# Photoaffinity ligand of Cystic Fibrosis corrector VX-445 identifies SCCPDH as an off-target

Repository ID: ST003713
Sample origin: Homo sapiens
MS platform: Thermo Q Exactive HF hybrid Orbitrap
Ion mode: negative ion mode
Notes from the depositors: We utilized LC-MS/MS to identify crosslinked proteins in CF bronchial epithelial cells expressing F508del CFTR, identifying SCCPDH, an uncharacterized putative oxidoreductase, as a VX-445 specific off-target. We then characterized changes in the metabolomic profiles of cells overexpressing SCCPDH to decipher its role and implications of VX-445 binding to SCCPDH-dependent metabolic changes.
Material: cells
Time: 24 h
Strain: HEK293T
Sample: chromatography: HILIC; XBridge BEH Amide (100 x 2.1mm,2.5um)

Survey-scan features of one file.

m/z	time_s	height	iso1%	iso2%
187.941	553	3.1e4	-	-
106.041	553	5.5e4	-	-
357.000	555	1.3e5	-	-
420.022	555	6.8e4	10	-
278.994	556	2.5e4	-	-
112.985	556	2.0e5	-	-
338.989	556	3.0e4	-	-
363.054	556	7.3e4	-	-
241.012	557	1.5e5	-	-
194.946	557	1.4e5	-	-
174.956	557	1.4e5	-	-
460.028	558	6.5e4	-	-
422.088	558	9.3e4	-	-
194.946	559	1.5e5	-	-
112.985	560	2.2e5	-	-
363.035	560	3.1e4	-	-
174.956	560	1.4e5	-	-
132.030	560	5.7e4	-	-
213.086	560	4.0e4	-	-
195.051	561	2.5e5	8	-
115.003	561	5.5e4	-	-
378.982	561	3.5e4	-	-
194.946	561	1.6e5	-	-
116.928	561	1.5e5	-	-
336.888	561	3.8e4	-	-
135.029	562	5.5e4	-	-
112.985	562	2.2e5	-	-
107.025	562	5.3e4	-	-
165.040	562	2.9e4	-	-
84.009	562	2.7e4	-	-
176.935	562	8.8e4	-	-
171.006	563	1.4e5	-	-
225.099	563	6.5e4	10	-
370.031	563	2.9e4	-	-
336.051	563	3.3e4	-	-
392.013	564	3.2e4	-	-
294.036	564	2.9e4	-	-
489.990	564	2.6e4	-	-
131.082	565	5.6e4	-	-
131.082	565	6.7e4	-	-
191.019	566	2.3e5	-	-
371.015	566	4.0e4	-	-
112.985	568	2.1e5	-	-
91.030	568	2.6e4	-	-
334.126	568	3.6e4	17	-
112.985	569	1.9e5	-	-
476.959	569	2.8e4	-	-
220.988	570	2.6e4	-	-
258.039	571	2.2e5	7	-
91.030	572	2.5e4	-	-
133.014	573	2.4e5	-	-
174.956	574	1.7e5	-	-
549.168	575	9.6e4	23	5
133.014	575	2.3e5	-	-
91.030	575	3.0e4	-	-
601.140	576	3.5e4	-	-
174.956	577	1.7e5	-	-
784.153	577	3.4e4	-	-
348.001	578	2.6e4	-	-
112.985	578	2.1e5	-	-
387.011	578	3.9e4	-	-
289.033	579	1.8e5	-	-
434.865	579	2.7e4	-	-
134.864	580	4.4e4	-	-
134.865	581	3.4e4	-	-
91.030	581	2.9e4	-	-
194.946	582	1.6e5	-	-
228.028	584	3.4e4	-	-
91.030	585	2.9e4	-	-
343.091	585	4.4e4	11	-
133.014	586	2.4e5	-	-
112.985	586	2.1e5	-	-
342.088	587	2.0e5	-	-
134.047	587	1.1e5	7	-
116.928	589	9.7e4	-	-
357.000	591	1.1e5	-	-
378.982	591	2.6e4	-	-
174.956	592	1.9e5	-	-
476.959	592	2.8e4	-	-
260.026	593	3.8e4	-	-
112.985	593	2.1e5	-	-
275.125	593	2.6e5	14	-
373.102	593	5.5e4	-	-
174.956	594	2.0e5	-	-
261.109	595	1.2e5	11	-
449.153	596	4.4e4	-	-
354.062	596	1.4e5	11	5
91.030	596	2.8e4	-	-
106.041	596	7.5e4	-	-
174.956	596	1.9e5	-	-
112.937	597	1.8e5	-	-
782.063	597	3.4e4	31	-
858.059	597	3.1e4	-	-
475.091	597	4.2e4	-	-
191.019	598	2.3e5	-	-
174.956	598	2.1e5	-	-
760.081	598	2.0e5	24	-
730.092	598	5.0e4	-	-
662.605	598	3.5e4	-	-
540.055	598	2.5e5	16	-
73.569	598	5.8e4	-	-
711.092	598	3.9e4	64	-
112.936	599	2.8e5	-	-
114.932	599	2.6e4	-	-
290.968	600	2.6e4	-	-
195.051	600	1.5e5	-	-
96.960	601	4.5e4	-	-
191.019	601	2.6e5	-	-
116.928	601	8.4e4	-	-
884.172	601	8.2e4	30	-
319.043	602	6.7e4	-	-
223.064	602	3.1e4	-	-
174.956	602	2.1e5	-	-
112.985	602	1.9e5	3	-
195.051	602	1.6e5	-	-
320.041	602	3.1e4	-	-
133.014	602	2.6e5	-	-
222.057	602	2.6e4	-	-
443.128	602	4.2e4	16	-
134.027	602	3.6e4	-	-
243.042	603	9.2e4	9	-
341.019	603	5.5e4	8	-
481.090	603	4.3e4	17	-
195.051	604	1.4e5	-	-
438.996	604	2.6e4	-	-
174.956	604	2.2e5	-	-
334.063	605	1.9e5	20	-
357.000	606	7.0e4	-	-
191.019	607	2.1e5	-	-
112.985	607	2.1e5	-	-
91.030	607	2.8e4	-	-
174.956	608	2.4e5	-	-
174.956	610	2.3e5	-	-
194.946	611	1.0e5	-	-
314.906	612	4.3e4	-	-
533.106	613	5.4e4	-	-
412.883	613	2.7e4	-	-
134.865	613	2.6e4	-	-
112.985	613	2.0e5	-	-
174.956	613	2.4e5	-	-
132.867	614	6.9e4	-	-
216.928	614	5.8e4	-	-
338.067	614	3.7e4	-	-
134.864	614	3.6e4	-	-
91.030	615	2.7e4	-	-
164.956	616	4.1e4	-	-
174.956	617	2.4e5	-	-
613.141	617	2.5e5	20	6
96.960	617	1.1e5	-	-
112.985	618	1.9e5	-	-
174.956	618	2.3e5	-	-
160.976	618	1.6e5	-	-
116.928	619	1.1e5	-	-
164.944	619	5.9e4	-	-
132.981	620	9.1e4	-	-
131.984	620	8.7e4	-	-
148.949	620	3.3e4	-	-
392.906	620	2.5e4	-	-
235.926	621	7.7e4	-	-
226.966	621	4.0e4	-	-
174.956	621	2.5e5	-	-
289.949	621	8.4e4	19	28
164.944	621	8.3e4	-	-
164.934	621	6.0e4	-	-
262.930	621	5.9e4	22	55
278.925	621	5.1e4	-	-
175.968	621	3.7e4	16	15
90.010	621	5.7e4	-	-
500.920	621	5.3e4	49	59
304.909	621	3.2e4	-	-
742.802	621	2.5e4	69	-
134.047	622	6.4e4	-	-
148.949	622	4.0e4	18	-
102.988	622	7.1e4	-	-
112.985	622	1.5e5	-	-
120.954	622	2.8e4	-	-
98.956	623	2.0e5	-	-
210.940	623	1.9e5	-	-
116.928	623	1.5e5	-	-
210.950	623	1.2e5	14	17
288.937	623	4.9e4	-	-
386.940	623	2.1e5	40	38
617.562	623	5.5e4	-	-
161.979	623	5.3e4	-	-
194.927	624	1.0e5	-	-
86.994	624	5.3e4	-	-
276.954	624	4.2e4	-	-
211.941	624	3.4e4	-	-
132.981	624	1.6e5	-	-
100.933	624	9.8e4	-	-
337.023	624	4.3e4	-	-
212.938	624	4.0e4	-	-
506.876	624	3.7e4	53	50
144.923	624	2.9e4	-	-
131.984	624	1.2e5	-	-
393.512	624	5.1e4	49	-
173.926	624	4.9e4	-	-
398.852	624	3.6e4	-	-
404.496	624	3.3e4	-	-
129.936	624	3.2e4	-	-
116.928	624	1.6e5	-	-
136.939	624	1.5e5	11	-
704.043	624	5.1e4	29	-
422.471	624	2.9e4	-	-
666.045	624	2.7e4	-	-
617.060	625	8.3e4	32	-
120.944	625	7.1e4	-	-
97.959	625	6.8e4	-	-
392.896	625	6.4e4	-	-
726.012	625	4.4e4	43	-
162.980	625	2.6e4	-	-
336.521	625	1.4e5	12	-
262.903	625	1.1e5	16	15
134.047	625	6.7e4	-	-
275.957	625	5.1e4	-	-
330.878	625	4.8e4	-	-
192.939	625	3.7e4	-	-
393.897	625	3.3e4	-	-
194.937	625	2.7e4	-	-
115.920	625	2.5e4	-	-
194.927	625	1.3e5	-	-
370.508	625	4.9e4	-	-
262.912	625	4.7e4	-	-
788.032	625	4.4e4	-	-
404.997	625	2.5e4	-	-
396.489	626	5.3e4	-	-
430.477	626	3.1e4	-	-
79.957	626	2.9e4	-	-
394.893	626	2.7e4	-	-
439.097	626	2.6e4	-	-
158.981	626	4.7e4	-	-
112.985	626	1.5e5	-	-
100.933	627	7.2e4	-	-
349.054	628	3.7e4	-	-
174.956	628	2.2e5	-	-
116.928	628	1.3e5	-	-
78.959	628	2.1e5	-	-
98.956	629	1.7e5	-	-
248.078	629	2.8e4	-	-
116.928	630	1.1e5	-	-
132.867	630	3.9e4	-	-
134.047	630	5.7e4	-	-
112.985	631	1.6e5	-	-
159.979	631	2.2e5	-	-
174.956	633	2.4e5	-	-
711.222	633	3.1e4	32	-
174.956	634	2.4e5	-	-
112.985	634	1.7e5	-	-
259.023	634	2.4e5	7	-
134.047	635	5.6e4	-	-
78.959	636	2.2e5	-	-
130.983	636	6.8e4	-	-
112.985	637	1.8e5	-	-
90.010	637	5.7e4	-	-
133.014	637	4.0e4	-	-
132.867	637	6.3e4	-	-
160.976	637	6.1e4	-	-
116.928	638	9.0e4	-	-
174.956	638	2.8e5	-	-
90.010	639	5.0e4	-	-
241.060	639	2.7e4	-	-
91.030	639	2.7e4	-	-
112.985	640	1.9e5	-	-
78.959	641	2.4e5	-	-
116.928	641	9.0e4	-	-
90.010	641	4.9e4	-	-
164.957	641	3.0e4	-	-
116.928	641	8.2e4	-	-
132.867	641	6.6e4	-	-
191.019	642	1.1e5	-	-
133.014	644	5.5e4	-	-
191.019	644	1.5e5	-	-
106.041	644	6.8e4	-	-
425.081	646	1.3e5	14	9
90.010	646	5.6e4	-	-
112.985	646	2.0e5	-	-
685.010	646	2.8e4	-	-
587.031	646	4.1e4	-	-
96.960	646	1.8e5	-	-
350.103	647	2.6e4	16	-
78.959	647	2.4e5	-	-
196.894	647	3.1e4	-	-
231.932	648	5.1e4	-	-
133.014	648	5.1e4	-	-
91.030	650	2.9e4	-	-
112.985	650	1.9e5	-	-
536.070	651	2.9e4	18	-
164.957	652	3.2e4	-	-
216.928	652	3.4e4	-	-
90.010	652	5.6e4	-	-
116.928	653	8.1e4	-	-
132.867	653	5.8e4	-	-
91.030	653	2.7e4	-	-
158.978	653	1.4e5	-	-
176.936	653	3.1e4	-	-
112.985	654	2.0e5	-	-
353.005	655	5.9e4	10	-
91.030	655	2.8e4	-	-
133.014	657	5.8e4	6	-
195.051	657	4.8e4	-	-
588.076	657	1.1e5	20	-
96.960	657	9.5e4	-	-
633.129	657	3.2e4	-	-
191.019	658	2.4e5	-	-
78.959	658	2.3e5	-	-
91.030	658	2.6e4	-	-
194.946	658	5.5e4	-	-
104.025	659	4.1e4	-	-
427.026	659	2.6e4	-	-
402.995	660	9.1e4	11	-
146.961	660	5.4e4	-	-
524.940	661	3.3e4	-	-
134.047	661	5.9e4	-	-
90.010	661	5.6e4	-	-
426.023	662	2.3e5	-	-
116.928	662	7.8e4	-	-
146.961	664	1.9e5	-	-
178.949	664	5.5e4	-	-
112.985	665	1.8e5	4	-
134.047	665	6.3e4	-	-
178.948	666	1.2e5	-	-
118.966	666	8.9e4	-	-
174.951	666	3.5e4	-	-
106.041	667	9.0e4	-	-
158.978	667	8.5e4	-	-
91.030	667	3.1e4	-	-
175.959	668	2.0e5	-	-
310.880	668	7.7e4	-	-
440.838	668	5.3e4	-	-
305.918	668	2.7e4	-	-
509.975	668	2.5e4	-	-
206.972	668	2.8e4	-	-
178.948	668	1.3e5	-	-
118.965	668	1.1e5	-	-
208.917	668	5.1e4	-	-
242.944	668	3.9e4	-	-
564.831	669	7.4e4	8	7
502.860	669	3.9e4	10	-
164.927	669	5.5e4	-	-
570.797	669	3.3e4	-	-
118.966	670	1.1e5	-	-
121.040	670	3.1e4	-	-
434.872	670	1.3e5	-	-
226.927	670	1.1e5	-	-
372.902	670	4.4e4	-	-
174.952	671	4.3e4	-	-
109.040	671	3.3e4	-	-
112.985	671	1.7e5	-	-
95.025	672	3.2e4	-	-
378.868	673	2.6e4	-	-
146.961	675	2.7e5	-	-
91.030	676	2.9e4	-	-
338.989	677	1.6e5	-	-
90.010	677	5.5e4	-	-
104.025	680	3.9e4	-	-
112.985	681	1.8e5	-	-
116.928	681	7.4e4	-	-
158.978	681	6.6e4	-	-
91.030	681	2.6e4	-	-
191.019	682	8.0e4	-	-
605.075	683	2.9e4	-	-
146.961	683	1.5e5	-	-
742.071	683	2.8e4	29	-
191.019	684	1.0e5	-	-
604.071	684	1.6e5	-	-
158.978	685	6.1e4	-	-
116.928	686	6.5e4	-	-
158.978	686	6.3e4	-	-
112.985	686	1.9e5	-	-
90.010	686	5.5e4	-	-
146.961	687	1.3e5	-	-
90.010	688	5.1e4	-	-
91.030	688	2.6e4	-	-
158.978	689	6.3e4	-	-
90.010	689	5.9e4	-	-
134.047	689	5.6e4	-	-
107.025	689	4.5e4	-	-
146.961	691	1.1e5	-	-
112.985	691	1.8e5	-	-
78.959	691	1.9e5	-	-
91.030	691	2.7e4	-	-
158.978	692	5.4e4	-	-
112.985	693	1.9e5	-	-
132.867	693	5.7e4	-	-
116.928	693	7.1e4	-	-
175.959	694	3.7e4	-	-
132.867	695	6.0e4	-	-
248.910	695	3.3e4	-	-
146.961	696	1.0e5	-	-
91.030	696	2.7e4	-	-
90.010	697	5.6e4	-	-
112.985	698	1.9e5	-	-
191.019	698	1.1e5	-	-
91.030	699	2.7e4	-	-
90.010	699	5.4e4	-	-
106.041	700	5.8e4	-	-
78.959	701	1.9e5	-	-
132.867	701	6.4e4	-	-
91.030	701	2.9e4	-	-
107.025	701	4.8e4	-	-
